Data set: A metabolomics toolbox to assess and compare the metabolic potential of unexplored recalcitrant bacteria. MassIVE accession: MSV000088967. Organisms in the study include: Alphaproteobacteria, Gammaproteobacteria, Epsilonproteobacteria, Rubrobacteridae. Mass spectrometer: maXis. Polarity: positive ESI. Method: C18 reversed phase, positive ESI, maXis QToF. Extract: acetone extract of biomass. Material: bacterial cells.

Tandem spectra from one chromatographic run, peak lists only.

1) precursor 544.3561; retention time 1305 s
#mz | Height
124.0868 | 0.05
544.3561 | 1.00

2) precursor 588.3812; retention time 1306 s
#mz | Height
227.1997 | 0.03
588.3823 | 1.00

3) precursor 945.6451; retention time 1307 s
#mz | Height
945.6464 | 1.00

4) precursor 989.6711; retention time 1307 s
#mz | Height
420.2155 | 0.02
716.4845 | 0.03
989.6721 | 1.00

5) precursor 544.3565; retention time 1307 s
#mz | Height
124.0870 | 0.05
544.3568 | 1.00

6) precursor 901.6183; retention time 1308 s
#mz | Height
833.6086 | 0.04
834.6117 | 0.01
899.5538 | 0.01
900.0551 | 0.01
901.6189 | 1.00

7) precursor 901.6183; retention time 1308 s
#mz | Height
833.6082 | 0.03
834.6133 | 0.02
899.5615 | 0.01
901.6193 | 1.00

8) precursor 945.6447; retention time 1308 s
#mz | Height
945.6459 | 1.00

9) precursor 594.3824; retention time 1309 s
#mz | Height
593.3889 | 0.01
594.3828 | 1.00

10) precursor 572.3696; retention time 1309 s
#mz | Height
572.3700 | 1.00

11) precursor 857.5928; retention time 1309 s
#mz | Height
441.2966 | 0.02
856.0296 | 0.01
857.5938 | 1.00

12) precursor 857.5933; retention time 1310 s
#mz | Height
441.2970 | 0.02
855.5360 | 0.01
856.0344 | 0.01
857.5932 | 1.00

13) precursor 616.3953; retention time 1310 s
#mz | Height
199.1327 | 0.01
616.3953 | 1.00

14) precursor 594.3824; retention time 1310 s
#mz | Height
593.3940 | 0.01
594.3825 | 1.00

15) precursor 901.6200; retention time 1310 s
#mz | Height
833.6061 | 0.08
834.6108 | 0.04
901.6190 | 1.00

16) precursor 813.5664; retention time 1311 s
#mz | Height
811.5078 | 0.01
813.5668 | 1.00

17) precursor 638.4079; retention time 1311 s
#mz | Height
199.1319 | 0.02
311.2919 | 0.01
638.4083 | 1.00

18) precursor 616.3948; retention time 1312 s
#mz | Height
311.2933 | 0.02
616.3951 | 1.00

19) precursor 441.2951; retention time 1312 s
#mz | Height
315.1557 | 0.06
441.2960 | 1.00

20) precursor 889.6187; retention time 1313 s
#mz | Height
819.5042 | 0.02
889.6186 | 1.00

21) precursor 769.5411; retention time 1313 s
#mz | Height
90.9763 | 0.03
195.0021 | 0.04
226.9509 | 0.06
769.5407 | 1.00

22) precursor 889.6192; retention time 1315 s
#mz | Height
889.0604 | 0.02
889.6181 | 1.00

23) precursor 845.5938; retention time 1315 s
#mz | Height
844.5311 | 0.02
844.5775 | 0.02
845.0273 | 0.03
845.0803 | 0.02
845.5324 | 0.02
845.5929 | 1.00

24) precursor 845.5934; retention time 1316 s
#mz | Height
844.5301 | 0.03
845.0289 | 0.02
845.5341 | 0.02
845.5918 | 1.00

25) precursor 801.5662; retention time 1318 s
#mz | Height
800.4966 | 0.03
801.5659 | 1.00

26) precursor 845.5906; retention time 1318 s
#mz | Height
843.5733 | 0.09
845.5922 | 1.00

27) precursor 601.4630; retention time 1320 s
#mz | Height
601.3900 | 0.21
601.4626 | 1.00
601.8926 | 0.16

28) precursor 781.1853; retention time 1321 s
#mz | Height
716.4838 | 0.08
781.1846 | 1.00

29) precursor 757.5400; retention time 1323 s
#mz | Height
756.9680 | 0.03
757.5406 | 1.00

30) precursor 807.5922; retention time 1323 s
#mz | Height
523.3228 | 0.02
807.5931 | 1.00

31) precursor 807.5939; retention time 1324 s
#mz | Height
69.0328 | 0.02
85.0278 | 0.02
523.3258 | 0.01
525.3379 | 0.01
807.5925 | 1.00

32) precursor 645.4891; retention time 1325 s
#mz | Height
643.4280 | 0.03
645.4886 | 1.00

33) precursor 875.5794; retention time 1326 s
#mz | Height
807.5925 | 1.00
808.5958 | 0.49
809.5989 | 0.10
873.6043 | 0.11

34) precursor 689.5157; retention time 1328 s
#mz | Height
689.4412 | 0.28
689.5145 | 1.00
689.9437 | 0.19

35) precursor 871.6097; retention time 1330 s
#mz | Height
807.5931 | 0.75
808.5959 | 0.06
869.0796 | 0.33
869.5816 | 0.29
870.0823 | 0.13
871.6094 | 1.00

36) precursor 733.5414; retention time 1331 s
#mz | Height
730.9805 | 0.05
733.5416 | 1.00

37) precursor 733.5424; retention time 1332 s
#mz | Height
733.4682 | 0.10
733.5424 | 1.00
733.9717 | 0.08

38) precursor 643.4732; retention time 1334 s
#mz | Height
640.9171 | 0.12
641.4193 | 0.09
641.9260 | 0.04
643.4742 | 1.00

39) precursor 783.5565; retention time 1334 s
#mz | Height
716.4849 | 0.18
717.4900 | 0.06
781.4905 | 0.06
781.9918 | 0.05
783.5562 | 1.00

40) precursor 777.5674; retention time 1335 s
#mz | Height
777.5664 | 1.00
778.0297 | 0.06

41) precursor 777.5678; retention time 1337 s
#mz | Height
777.4935 | 0.05
777.5680 | 1.00
778.0312 | 0.06

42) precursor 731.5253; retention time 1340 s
#mz | Height
729.4725 | 0.03
731.5248 | 1.00

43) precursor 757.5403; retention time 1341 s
#mz | Height
757.5401 | 1.00

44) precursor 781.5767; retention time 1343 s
#mz | Height
716.4839 | 0.11
781.5775 | 1.00

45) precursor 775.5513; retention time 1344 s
#mz | Height
773.5515 | 0.06
775.5517 | 1.00

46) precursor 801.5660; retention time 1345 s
#mz | Height
641.4214 | 0.04
657.4118 | 0.04
801.5662 | 1.00

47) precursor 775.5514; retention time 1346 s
#mz | Height
773.5497 | 0.03
775.5508 | 1.00

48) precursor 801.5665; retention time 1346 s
#mz | Height
801.5667 | 1.00

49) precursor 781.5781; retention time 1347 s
#mz | Height
511.3247 | 0.02
716.4822 | 0.07
781.5774 | 1.00

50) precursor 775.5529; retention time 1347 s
#mz | Height
773.5518 | 0.03
775.5511 | 1.00

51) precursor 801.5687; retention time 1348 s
#mz | Height
641.4215 | 0.05
657.4139 | 0.06
801.5673 | 1.00

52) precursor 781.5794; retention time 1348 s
#mz | Height
716.4857 | 0.07
781.5776 | 1.00

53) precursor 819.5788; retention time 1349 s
#mz | Height
819.5049 | 0.05
819.5795 | 1.00

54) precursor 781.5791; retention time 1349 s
#mz | Height
497.3085 | 0.03
716.4855 | 0.07
781.5777 | 1.00

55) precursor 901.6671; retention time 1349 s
#mz | Height
901.6642 | 1.00

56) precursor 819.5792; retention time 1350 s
#mz | Height
817.5810 | 0.02
819.5781 | 1.00

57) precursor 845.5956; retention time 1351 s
#mz | Height
233.0756 | 0.03
643.4266 | 0.04
781.5770 | 0.14
845.5935 | 1.00

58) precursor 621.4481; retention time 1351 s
#mz | Height
211.0927 | 0.04
619.4399 | 0.06
619.9128 | 0.03
621.4476 | 1.00

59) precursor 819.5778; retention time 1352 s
#mz | Height
643.4307 | 0.01
817.5775 | 0.01
819.5786 | 1.00

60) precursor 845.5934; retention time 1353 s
#mz | Height
233.0751 | 0.05
643.4280 | 0.13
781.5774 | 0.10
845.5934 | 1.00

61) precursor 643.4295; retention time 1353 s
#mz | Height
233.0749 | 0.12
641.4158 | 0.08
643.4296 | 1.00

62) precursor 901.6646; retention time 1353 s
#mz | Height
901.6651 | 1.00

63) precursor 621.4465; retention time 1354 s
#mz | Height
211.0938 | 0.08
619.4376 | 0.07
621.4477 | 1.00

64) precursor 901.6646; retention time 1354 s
#mz | Height
749.5470 | 0.03
901.6661 | 1.00

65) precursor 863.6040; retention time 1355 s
#mz | Height
863.6056 | 1.00

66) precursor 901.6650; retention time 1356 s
#mz | Height
749.5449 | 0.05
901.6669 | 1.00

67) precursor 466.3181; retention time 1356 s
#mz | Height
466.3178 | 1.00

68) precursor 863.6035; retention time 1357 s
#mz | Height
863.6044 | 1.00

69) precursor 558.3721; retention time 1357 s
#mz | Height
558.3721 | 1.00

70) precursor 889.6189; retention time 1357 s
#mz | Height
887.6320 | 0.05
889.6201 | 1.00

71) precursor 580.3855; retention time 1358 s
#mz | Height
323.3130 | 0.02
580.3846 | 1.00

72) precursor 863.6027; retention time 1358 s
#mz | Height
226.9516 | 0.02
863.6033 | 1.00

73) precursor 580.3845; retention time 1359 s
#mz | Height
579.3748 | 0.02
580.3841 | 1.00

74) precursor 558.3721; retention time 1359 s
#mz | Height
558.3724 | 1.00

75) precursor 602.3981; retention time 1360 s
#mz | Height
265.9616 | 0.02
602.3970 | 1.00

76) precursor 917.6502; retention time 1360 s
#mz | Height
917.6498 | 1.00

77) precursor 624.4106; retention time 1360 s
#mz | Height
623.4625 | 0.05
624.4111 | 1.00

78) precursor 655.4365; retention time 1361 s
#mz | Height
245.0740 | 0.04
624.4102 | 0.06
655.4362 | 1.00

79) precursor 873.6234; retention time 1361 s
#mz | Height
807.5936 | 0.02
873.6238 | 1.00

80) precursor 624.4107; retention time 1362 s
#mz | Height
211.0941 | 0.07
621.9263 | 0.03
624.4113 | 1.00

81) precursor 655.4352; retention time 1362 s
#mz | Height
624.4108 | 0.03
655.4368 | 1.00

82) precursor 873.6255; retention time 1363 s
#mz | Height
807.5932 | 0.02
873.6251 | 1.00

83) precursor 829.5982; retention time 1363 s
#mz | Height
829.5977 | 1.00

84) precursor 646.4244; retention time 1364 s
#mz | Height
643.9380 | 0.06
644.4399 | 0.04
646.4239 | 1.00

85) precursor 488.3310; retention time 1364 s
#mz | Height
487.3592 | 0.18
488.3311 | 1.00
488.3615 | 0.07

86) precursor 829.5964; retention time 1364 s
#mz | Height
829.5980 | 1.00

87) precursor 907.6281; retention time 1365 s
#mz | Height
907.6304 | 1.00

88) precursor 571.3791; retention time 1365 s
#mz | Height
571.3796 | 1.00

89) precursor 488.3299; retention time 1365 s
#mz | Height
487.3607 | 0.31
488.3306 | 1.00

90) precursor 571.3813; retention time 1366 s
#mz | Height
571.3811 | 1.00

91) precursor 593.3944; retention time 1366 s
#mz | Height
593.3935 | 1.00
